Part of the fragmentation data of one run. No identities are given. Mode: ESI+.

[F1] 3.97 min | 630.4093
210.131:0.039|224.148:0.051|246.131:0.028|262.127:0.354|263.131:0.058|276.143:0.029|362.186:0.049|376.202:0.603|377.205:0.133|503.306:0.160|504.308:0.047|630.408:1.000

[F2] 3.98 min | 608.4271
100.083:0.044|210.131:0.194|224.148:1.000|225.151:0.157

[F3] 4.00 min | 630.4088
210.132:0.047|224.149:0.056|225.056:0.020|246.131:0.027|262.127:0.334|263.131:0.056|276.143:0.022|362.183:0.060|376.202:0.472|377.205:0.120|503.305:0.162|504.312:0.039|630.409:1.000

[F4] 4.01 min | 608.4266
166.065:0.044|210.132:0.316|211.134:0.041|224.148:1.000|225.151:0.167

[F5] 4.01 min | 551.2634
421.231:0.018|460.220:0.036|461.229:0.037|463.211:0.050|493.259:0.019|521.250:0.054|522.249:0.024|523.269:0.063|524.268:0.023|533.254:0.193|534.255:0.078|535.259:0.016|549.246:0.160|551.263:1.000

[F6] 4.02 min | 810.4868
128.081:0.250|156.079:0.728|182.097:0.403|213.142:0.291|467.269:0.268|495.265:0.588|496.268:0.190|580.319:0.362|581.324:0.150|598.329:0.153|683.384:0.301|684.387:0.157|707.424:0.150|810.487:1.000

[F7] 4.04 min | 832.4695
210.129:0.066|211.134:0.022|477.255:0.020|495.267:0.021|535.259:0.022|548.293:0.019|602.304:0.020|620.310:0.057|621.310:0.024|729.404:0.138|730.403:0.087|731.411:0.019|747.412:0.023|832.469:1.000

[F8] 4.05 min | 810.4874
128.081:0.232|156.079:0.696|182.097:0.395|213.142:0.272|355.156:0.159|467.268:0.234|495.265:0.543|496.267:0.192|580.318:0.384|581.322:0.167|598.330:0.173|683.384:0.307|707.422:0.184|810.487:1.000

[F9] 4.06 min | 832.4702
495.267:0.017|535.256:0.032|548.289:0.038|580.323:0.019|602.299:0.027|620.313:0.103|621.315:0.036|662.435:0.015|729.403:0.154|730.404:0.071|731.407:0.027|747.419:0.027|748.417:0.017|832.469:1.000

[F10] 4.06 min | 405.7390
100.083:1.000|104.042:0.576|105.045:0.112|121.039:0.253|126.995:0.115|135.057:0.131|137.106:0.152|161.038:0.132|182.096:0.390|194.044:0.209|208.064:0.124|234.078:0.131|318.177:0.398|403.275:0.110

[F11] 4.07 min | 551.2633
299.185:0.063|311.176:0.027|312.179:0.021|329.192:0.018|330.193:0.018|450.228:0.018|461.229:0.019|476.220:0.019|521.256:0.046|523.265:0.056|533.253:0.150|534.255:0.052|549.246:0.159|551.263:1.000

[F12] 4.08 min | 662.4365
210.131:0.077|253.090:0.052|262.128:0.244|263.131:0.040|308.172:0.054|362.186:0.224|363.189:0.047|380.197:0.051|408.230:0.207|409.233:0.051|489.291:0.092|535.334:0.090|616.393:0.081|662.436:1.000

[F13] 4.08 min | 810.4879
128.081:0.198|156.079:0.673|182.097:0.358|213.142:0.271|467.269:0.203|495.265:0.545|496.268:0.161|580.320:0.374|581.323:0.150|598.331:0.148|683.385:0.298|684.388:0.134|707.422:0.173|810.487:1.000

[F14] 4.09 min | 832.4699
210.131:0.020|495.264:0.022|535.256:0.030|548.288:0.031|580.321:0.022|602.300:0.033|620.313:0.074|621.316:0.029|673.375:0.014|729.404:0.176|730.408:0.081|731.407:0.020|747.415:0.036|832.469:1.000

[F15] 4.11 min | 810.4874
128.081:0.209|156.079:0.697|182.097:0.379|213.142:0.267|355.157:0.139|467.268:0.215|495.265:0.531|496.268:0.160|580.320:0.352|581.322:0.140|598.331:0.149|683.386:0.334|707.422:0.156|810.487:1.000

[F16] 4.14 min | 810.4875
128.081:0.211|156.079:0.706|182.098:0.386|213.142:0.276|467.268:0.219|495.264:0.553|496.268:0.177|580.320:0.383|581.323:0.154|598.331:0.162|683.385:0.301|684.388:0.141|707.422:0.168|810.486:1.000

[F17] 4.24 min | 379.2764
83.054:0.287|93.040:0.208|105.041:0.212|107.057:0.137|121.038:0.246|131.059:0.185|133.076:0.181|135.055:0.191|145.077:0.258|147.094:0.278|171.096:0.445|189.108:0.223|215.163:0.140|377.257:1.000

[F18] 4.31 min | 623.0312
331.943:0.088|351.952:0.074|393.964:0.190|413.970:0.115|415.967:0.104|455.983:0.155|475.990:0.175|477.985:0.311|538.256:0.146|540.004:0.826|541.006:0.086|558.014:0.263|565.241:0.096|623.032:1.000

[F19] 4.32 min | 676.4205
100.083:0.033|182.133:0.066|210.131:0.097|262.127:0.109|362.185:0.044|376.202:0.037|383.284:0.091|384.284:0.030|405.266:0.039|422.248:0.079|493.284:0.089|494.292:0.026|549.346:0.034|676.419:1.000

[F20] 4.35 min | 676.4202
100.083:0.061|182.133:0.069|210.132:0.145|262.128:0.083|362.187:0.036|376.204:0.040|383.283:0.107|405.269:0.037|422.246:0.061|493.284:0.099|494.294:0.032|549.345:0.043|630.411:0.032|676.418:1.000

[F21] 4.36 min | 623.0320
289.930:0.066|331.944:0.126|351.952:0.076|393.964:0.214|413.971:0.149|415.965:0.137|455.982:0.192|475.989:0.214|477.985:0.374|538.257:0.084|540.004:0.977|541.005:0.112|558.015:0.318|623.032:1.000

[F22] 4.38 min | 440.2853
81.038:0.053|105.041:0.045|135.093:0.060|145.079:0.045|191.089:0.054|404.306:1.000|405.313:0.215|438.222:0.047|440.286:0.656

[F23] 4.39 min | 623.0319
289.930:0.051|331.944:0.088|351.952:0.057|393.963:0.173|413.971:0.105|415.967:0.096|455.982:0.145|475.990:0.168|477.986:0.304|538.256:0.061|540.004:0.823|541.007:0.079|558.014:0.247|623.032:1.000

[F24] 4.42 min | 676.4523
210.131:0.040|224.149:0.051|262.127:0.178|263.131:0.028|267.107:0.034|362.185:0.049|376.202:0.095|394.212:0.040|422.246:0.141|503.307:0.048|521.316:0.027|549.350:0.064|630.406:0.055|676.451:1.000

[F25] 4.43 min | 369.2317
107.056:0.063|109.073:0.038|135.093:0.039|147.096:0.040|149.075:0.035|151.087:0.045|256.164:0.056|369.232:1.000

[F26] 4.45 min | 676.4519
210.131:0.031|224.149:0.042|262.127:0.175|267.107:0.044|362.186:0.061|376.202:0.086|394.213:0.036|422.246:0.140|423.250:0.032|489.288:0.032|503.305:0.039|549.350:0.073|630.410:0.039|676.451:1.000

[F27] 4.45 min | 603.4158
100.083:0.117|156.115:1.000|157.119:0.101|210.131:0.679|211.135:0.097|251.077:0.055|289.165:0.072|301.236:0.084|303.164:0.065|396.194:0.097|478.239:0.141|479.243:0.053|496.251:0.070

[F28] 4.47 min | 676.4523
210.131:0.051|224.149:0.042|262.128:0.220|263.130:0.036|267.106:0.047|362.185:0.078|376.202:0.093|394.211:0.049|422.246:0.164|503.306:0.039|521.317:0.036|549.350:0.069|630.409:0.041|676.452:1.000

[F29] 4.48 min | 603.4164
100.083:0.135|156.116:1.000|157.118:0.113|210.131:0.708|211.135:0.087|251.077:0.050|289.164:0.062|301.236:0.119|303.163:0.078|396.195:0.076|478.238:0.149|479.242:0.053|496.249:0.076

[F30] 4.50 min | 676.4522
210.131:0.047|262.127:0.253|263.131:0.040|267.106:0.054|362.185:0.120|376.200:0.072|394.214:0.068|422.246:0.175|423.249:0.043|489.291:0.052|549.349:0.081|550.349:0.041|616.391:0.045|676.452:1.000

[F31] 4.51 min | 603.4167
100.082:0.130|156.115:1.000|157.120:0.096|169.028:0.054|210.131:0.773|211.134:0.099|251.076:0.070|289.166:0.072|301.237:0.099|303.164:0.077|396.195:0.110|478.238:0.171|479.245:0.049|496.250:0.069

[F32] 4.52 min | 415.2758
137.070:0.010|177.105:0.020|193.101:0.007|207.118:0.038|217.104:0.014|257.175:0.047|258.177:0.013|273.167:0.018|288.194:0.127|289.198:0.029|320.191:0.009|383.250:0.007|413.320:0.009|415.275:1.000

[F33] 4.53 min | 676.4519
210.132:0.044|262.127:0.211|267.107:0.042|362.185:0.080|376.201:0.070|394.213:0.054|422.246:0.160|489.289:0.040|503.306:0.035|521.316:0.033|549.350:0.080|616.394:0.037|630.405:0.032|676.452:1.000

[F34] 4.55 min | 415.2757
137.068:0.016|152.094:0.009|177.104:0.012|193.101:0.012|207.118:0.049|217.102:0.011|257.173:0.052|258.178:0.008|273.170:0.018|288.193:0.126|289.197:0.027|320.185:0.009|383.247:0.012|415.275:1.000

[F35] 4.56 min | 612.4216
84.997:0.287|100.083:0.289|156.116:0.245|157.064:0.289|185.061:0.484|284.172:0.128|312.169:1.000|313.173:0.171|531.238:0.073|559.232:0.077|591.260:0.085|592.262:0.084|609.271:0.263|610.273:0.162

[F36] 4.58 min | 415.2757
137.069:0.013|152.095:0.009|177.104:0.015|193.101:0.012|207.117:0.049|208.122:0.008|217.102:0.012|257.173:0.048|258.178:0.010|273.170:0.018|288.194:0.144|289.198:0.027|320.185:0.008|415.275:1.000

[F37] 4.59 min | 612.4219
84.997:0.410|100.083:0.372|103.010:0.067|156.116:0.305|157.063:0.304|185.061:0.378|210.130:0.062|284.172:0.119|312.169:1.000|313.172:0.174|415.275:0.066|539.245:0.067|609.269:0.100|610.272:0.056

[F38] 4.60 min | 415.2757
137.069:0.014|152.094:0.008|177.104:0.015|193.100:0.013|207.117:0.050|217.102:0.015|257.173:0.053|258.178:0.010|273.169:0.025|288.193:0.138|289.197:0.028|320.186:0.008|383.247:0.011|415.275:1.000

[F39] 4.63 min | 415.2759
137.069:0.022|152.094:0.013|177.105:0.021|179.084:0.010|193.100:0.020|207.117:0.085|208.122:0.013|217.103:0.016|257.173:0.068|258.178:0.016|273.169:0.032|288.194:0.173|289.197:0.034|415.275:1.000

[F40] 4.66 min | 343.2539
95.018:0.373|105.041:0.407|119.058:0.320|127.049:0.657|131.060:0.464|133.076:0.280|145.077:1.000|147.093:0.334|157.079:0.226|159.094:0.407|171.095:0.304|185.113:0.402|215.163:0.509|283.229:0.241

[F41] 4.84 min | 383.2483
120.076:0.009|145.078:0.008|150.042:0.016|175.089:0.007|256.164:0.093|257.171:0.015|288.156:0.015|331.209:0.009|352.313:0.150|353.315:0.040|366.327:0.052|367.330:0.012|383.247:1.000

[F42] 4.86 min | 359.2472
93.039:0.036|105.041:0.854|106.045:0.059|122.070:0.075|359.247:1.000

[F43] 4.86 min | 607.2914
447.213:0.010|460.221:0.016|461.228:0.017|519.238:0.008|532.238:0.009|533.253:0.177|534.256:0.068|535.268:0.123|536.272:0.045|550.255:0.011|578.251:0.008|604.263:0.023|605.273:0.027|607.292:1.000

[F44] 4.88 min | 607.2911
447.213:0.011|460.221:0.016|461.228:0.018|462.234:0.008|519.237:0.009|533.252:0.176|534.256:0.077|535.268:0.125|536.272:0.045|537.273:0.008|550.256:0.010|604.262:0.007|605.272:0.008|607.291:1.000

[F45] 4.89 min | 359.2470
103.026:0.046|105.041:0.840|106.045:0.090|122.070:0.133|148.051:0.046|359.247:1.000

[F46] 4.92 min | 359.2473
105.041:1.000|106.045:0.096|122.070:0.154|148.053:0.042|359.247:0.536

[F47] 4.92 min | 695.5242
156.117:0.069|210.133:0.061|359.246:1.000|360.251:0.295|361.255:0.045|429.292:0.068|441.202:0.046|561.223:0.058|579.237:0.042

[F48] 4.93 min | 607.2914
447.214:0.016|460.221:0.021|461.228:0.024|462.234:0.012|519.236:0.012|533.253:0.224|534.256:0.088|535.268:0.154|536.271:0.055|537.275:0.010|607.291:1.000

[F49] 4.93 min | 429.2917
137.069:0.009|177.104:0.012|193.101:0.012|221.134:0.049|222.138:0.009|231.119:0.010|257.173:0.051|258.178:0.012|273.170:0.017|288.194:0.013|302.210:0.110|303.214:0.023|383.248:0.009|429.292:1.000

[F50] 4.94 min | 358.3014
105.041:1.000|106.045:0.063|122.070:0.157|148.051:0.047|358.301:0.188

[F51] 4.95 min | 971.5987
100.083:0.038|182.133:0.066|210.131:0.185|211.134:0.027|383.284:0.343|384.286:0.073|419.282:0.017|532.370:0.028|535.267:0.015|539.242:0.014|557.251:0.020|589.307:0.059|591.325:0.016|971.599:1.000

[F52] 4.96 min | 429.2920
137.069:0.010|177.105:0.012|193.101:0.012|221.134:0.059|222.137:0.006|231.120:0.010|257.173:0.048|258.179:0.010|273.169:0.017|302.210:0.125|303.214:0.027|334.198:0.006|383.247:0.009|429.292:1.000

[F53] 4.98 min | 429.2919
137.069:0.013|177.104:0.019|193.101:0.015|221.134:0.057|222.137:0.010|231.119:0.015|257.173:0.058|258.178:0.017|273.168:0.020|288.194:0.009|302.210:0.133|303.215:0.031|383.247:0.012|429.291:1.000

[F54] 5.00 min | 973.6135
100.083:0.057|182.134:0.081|210.132:0.187|383.283:0.417|384.286:0.098|589.307:0.053|971.599:1.000|973.613:0.814

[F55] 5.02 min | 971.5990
100.083:0.089|182.133:0.126|210.131:0.401|211.135:0.057|383.283:0.917|384.287:0.196|405.289:0.156|419.279:0.054|429.294:0.096|532.370:0.080|587.223:0.056|589.313:0.089|591.327:0.054|971.597:1.000

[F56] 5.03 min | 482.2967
364.312:0.557|365.316:0.134|400.291:1.000|401.294:0.236|402.289:0.367|403.290:0.059|446.320:0.085|482.295:0.056

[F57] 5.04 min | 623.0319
156.116:0.053|331.944:0.089|351.951:0.064|393.963:0.178|413.970:0.120|415.966:0.113|455.983:0.173|457.979:0.054|475.989:0.176|477.985:0.311|540.004:0.807|541.007:0.088|558.015:0.266|623.032:1.000

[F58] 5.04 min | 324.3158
83.054:0.055|88.081:0.118|114.063:0.046|135.090:0.050|142.099:0.071|156.115:0.249|170.132:0.179|184.150:0.167|198.167:0.097|212.185:0.041|226.201:0.051|240.217:0.041|254.233:0.101|324.315:1.000

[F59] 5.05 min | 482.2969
364.312:0.453|365.316:0.114|400.291:1.000|401.294:0.272|402.289:0.308|403.291:0.043|446.318:0.063|482.296:0.053

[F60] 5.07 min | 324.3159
71.052:0.077|83.055:0.056|88.080:0.143|114.063:0.055|142.098:0.054|156.116:0.248|170.132:0.202|184.150:0.192|198.166:0.088|212.184:0.112|226.199:0.057|240.216:0.056|254.234:0.108|324.315:1.000

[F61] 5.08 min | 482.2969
364.312:0.351|365.315:0.103|400.291:1.000|401.294:0.271|402.289:0.333|403.292:0.064|446.318:0.040|482.295:0.055

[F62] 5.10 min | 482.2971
364.313:0.465|365.316:0.111|400.291:1.000|401.294:0.285|402.289:0.340|403.293:0.067|446.320:0.051|482.295:0.044

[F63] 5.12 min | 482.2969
364.313:0.343|365.316:0.098|400.291:1.000|401.294:0.288|402.289:0.334|403.293:0.070|482.296:0.055

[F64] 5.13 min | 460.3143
102.062:0.080|144.078:0.048|162.090:0.146|364.313:0.393|365.316:0.117|392.308:0.141|400.290:1.000|401.294:0.330|402.289:0.382|403.292:0.062|428.287:0.437|429.289:0.126|430.285:0.147|460.314:0.046

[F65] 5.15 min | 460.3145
102.062:0.074|162.090:0.100|364.313:0.324|365.315:0.080|392.310:0.072|400.291:1.000|401.293:0.313|402.288:0.358|403.292:0.070|428.286:0.376|429.291:0.066|430.286:0.136|460.308:0.051

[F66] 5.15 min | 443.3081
135.092:0.027|150.042:0.023|163.085:0.028|179.085:0.017|207.115:0.035|221.133:0.020|285.205:0.015|303.219:0.016|316.225:0.157|317.234:0.056|348.226:0.015|441.289:0.017|443.308:1.000

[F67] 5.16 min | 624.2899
477.986:0.041|540.004:0.116|622.029:1.000

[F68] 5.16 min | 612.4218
84.997:0.250|100.083:0.471|156.116:0.256|157.062:0.264|185.061:0.375|210.131:0.303|211.135:0.078|284.175:0.087|312.170:1.000|313.172:0.214|535.255:0.075|539.237:0.058|579.254:0.053|609.290:0.071

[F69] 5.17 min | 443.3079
105.042:0.013|135.095:0.013|163.088:0.014|207.117:0.040|221.133:0.023|235.150:0.013|249.173:0.018|285.202:0.012|286.211:0.013|316.226:0.229|317.228:0.042|411.276:0.012|443.308:1.000

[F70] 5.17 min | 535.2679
433.192:0.024|434.242:0.033|435.252:0.035|447.209:0.055|448.218:0.021|504.216:0.021|505.258:0.059|506.237:0.028|507.270:0.115|508.277:0.036|533.251:0.442|535.268:1.000

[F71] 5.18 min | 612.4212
84.997:0.339|100.083:0.467|156.115:0.315|157.063:0.358|185.061:0.535|186.061:0.067|210.130:0.345|284.173:0.093|312.168:1.000|313.174:0.197|362.186:0.095|579.261:0.061|609.289:0.135|610.286:0.076

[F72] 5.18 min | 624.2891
477.985:0.045|540.004:0.115|622.029:1.000

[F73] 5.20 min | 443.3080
165.066:0.010|205.137:0.011|207.116:0.021|221.134:0.016|249.170:0.007|285.207:0.019|286.217:0.008|301.200:0.008|316.226:0.171|317.229:0.044|348.216:0.010|443.308:1.000

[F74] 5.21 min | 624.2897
477.985:0.042|540.003:0.114|622.029:1.000

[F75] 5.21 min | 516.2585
398.274:0.518|399.275:0.123|400.278:0.132|434.253:1.000|435.255:0.266|436.250:0.523|437.254:0.079|438.247:0.078|480.282:0.091|516.255:0.060

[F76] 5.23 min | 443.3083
135.092:0.008|137.070:0.010|205.138:0.015|207.118:0.027|221.133:0.013|235.149:0.008|245.134:0.011|285.206:0.012|301.199:0.013|302.212:0.015|316.226:0.145|317.231:0.040|441.343:0.008|443.308:1.000

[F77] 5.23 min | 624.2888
477.985:0.046|540.004:0.110|622.029:1.000

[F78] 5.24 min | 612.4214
84.997:0.296|100.083:0.337|103.008:0.081|156.116:0.343|157.064:0.526|185.061:0.458|210.130:0.571|212.053:0.069|284.172:0.082|285.174:0.064|312.170:1.000|313.174:0.242|579.253:0.130|609.294:0.157

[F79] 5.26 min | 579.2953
156.115:0.077|210.132:0.058|460.216:0.034|461.228:0.075|462.235:0.027|533.249:0.126|534.257:0.055|550.264:0.023|551.275:0.036|561.285:0.471|562.288:0.155|563.296:0.043|577.277:0.027|579.295:1.000

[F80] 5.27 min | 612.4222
84.997:0.257|86.002:0.054|100.082:0.285|156.116:0.207|157.063:0.210|184.022:0.118|185.062:0.289|210.130:0.308|262.125:0.071|284.174:0.109|312.169:1.000|313.177:0.146|362.186:0.052|609.278:0.074

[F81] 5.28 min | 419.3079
83.054:0.063|93.040:0.077|114.099:0.112|119.062:0.076|127.047:0.048|135.055:0.052|145.077:0.050|147.090:0.052|149.110:0.036|157.079:0.036|161.108:0.041|173.072:0.044|173.111:0.040|419.307:1.000

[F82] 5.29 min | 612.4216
84.997:0.421|100.082:0.265|156.115:0.392|157.065:0.348|166.009:0.139|184.024:0.227|185.060:0.470|210.131:0.562|212.056:0.272|262.128:0.070|284.174:0.160|312.169:1.000|313.171:0.295|362.191:0.083

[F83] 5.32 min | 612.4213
84.998:0.325|100.083:0.307|156.116:0.368|157.063:0.302|184.023:0.324|185.061:0.517|210.131:1.000|211.137:0.121|212.057:0.357|284.170:0.092|312.169:0.885|313.173:0.217|322.187:0.082|609.294:0.065

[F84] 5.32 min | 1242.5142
210.131:0.208|211.136:0.053|312.170:0.060|611.123:0.051|616.390:0.080|617.399:0.041|647.105:0.053|676.415:0.084|805.410:0.084|1204.536:0.115|1205.536:0.091|1206.535:0.093|1240.516:1.000|1242.513:0.850

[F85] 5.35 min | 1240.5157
210.132:0.530|211.134:0.084|312.170:0.171|323.186:0.168|592.396:0.083|611.126:0.078|616.393:0.126|647.108:0.057|676.417:0.057|805.400:0.077|1204.539:0.139|1205.545:0.095|1206.543:0.073|1240.516:1.000

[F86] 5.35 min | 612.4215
84.997:0.323|100.083:0.376|156.115:0.449|157.063:0.242|166.010:0.092|184.024:0.164|185.061:0.462|210.131:0.618|211.136:0.138|212.057:0.215|284.172:0.125|312.170:1.000|313.173:0.207|609.347:0.105

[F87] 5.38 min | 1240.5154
210.131:0.556|211.136:0.089|312.170:0.165|313.173:0.052|323.186:0.129|592.393:0.103|611.124:0.059|616.389:0.062|649.105:0.052|805.411:0.073|1204.544:0.138|1205.542:0.083|1206.531:0.072|1240.515:1.000

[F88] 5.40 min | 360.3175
105.041:1.000|106.045:0.091|122.070:0.154|256.249:0.063|360.318:0.306

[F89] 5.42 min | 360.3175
103.026:0.043|105.041:1.000|106.045:0.084|122.070:0.162|256.249:0.043|360.317:0.293

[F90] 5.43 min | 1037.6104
210.131:0.038|460.225:0.019|461.233:0.021|482.211:0.050|500.225:0.135|501.226:0.023|600.281:0.023|854.483:0.036|855.472:0.018|991.608:0.068|992.610:0.047|996.590:0.040|997.595:0.028|1037.610:1.000

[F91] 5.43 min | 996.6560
210.132:0.218|363.214:0.150|419.282:0.844|420.286:0.257|476.306:0.341|532.370:1.000|533.371:0.274|548.365:0.352|562.343:0.252|650.400:0.485|651.402:0.196|950.649:0.344|951.655:0.191|996.653:0.146

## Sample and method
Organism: Moorena bouillonii
MS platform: impact HD
Extract: dichloromethane-methanol (2:1)
Material: cyanobacterial biomass
Shrimp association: shrimp
Latitude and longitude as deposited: 5.90 N, 162.12 W
Setting: Palmyra Atoll
Data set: Moorena bouillonii extracts
Repository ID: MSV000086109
